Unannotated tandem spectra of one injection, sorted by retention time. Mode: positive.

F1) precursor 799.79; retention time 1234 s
474.21 366
485.93 344
595.23 624
684.13 244
718.44 267
748.12 999
764.18 270
789.55 228
794.04 237
799.45 554

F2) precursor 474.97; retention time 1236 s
334.53 799
348.74 250
352.31 999
362.76 360
365.79 215
366.45 426
379.52 185
380.38 872
394.37 696
474.97 459

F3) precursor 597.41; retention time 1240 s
249.50 219
305.84 219
354.37 289
361.49 484
386.40 138
417.37 464
448.52 160
485.17 156
541.09 999
578.92 282

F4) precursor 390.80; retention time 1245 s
112.53 35
148.86 999
162.77 34
166.61 449
180.44 38
260.24 180
278.63 631

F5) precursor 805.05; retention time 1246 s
300.80 27
371.36 52
412.92 999
414.02 979
491.98 53
544.25 23
745.51 28
759.19 36
787.02 36
804.87 119

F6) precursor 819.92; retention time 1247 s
247.85 576
563.16 838
609.89 669
623.56 772
738.91 620
757.34 767
772.52 885
788.17 883
794.05 999
802.26 835

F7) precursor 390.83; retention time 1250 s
112.56 49
148.87 999
162.80 39
166.00 48
166.66 511
180.55 73
259.19 28
260.36 178
278.58 902

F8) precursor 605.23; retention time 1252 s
362.31 62
369.81 49
418.21 81
425.46 302
482.69 69
483.78 51
492.98 819
549.10 999
594.89 416
604.89 204

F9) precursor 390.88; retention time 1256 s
112.34 27
148.86 999
166.69 494
180.54 73
260.30 233
278.63 779

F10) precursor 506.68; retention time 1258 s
349.12 590
350.89 278
369.50 429
387.67 528
433.86 270
436.11 434
443.62 675
489.06 543
499.41 999
500.80 482

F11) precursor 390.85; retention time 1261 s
112.57 33
148.84 999
162.91 35
166.64 470
180.49 38
259.65 40
260.50 98
278.05 44
278.69 491

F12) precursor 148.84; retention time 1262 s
72.86 36
84.56 35
115.78 72
116.55 999
133.61 80
134.59 191
147.30 99
148.74 355

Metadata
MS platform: LCQ Advantage
Preparation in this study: Culture extracts fractionated into seven fractions (A-G), each run in triplicate; LC-MS/MS on an LCQ Advantage ion trap.
Run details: treatment: untreated; run type: medium control
Title: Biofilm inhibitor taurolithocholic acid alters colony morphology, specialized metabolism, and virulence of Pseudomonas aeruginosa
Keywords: Bile acids, biofilms, taurolithocholic acid
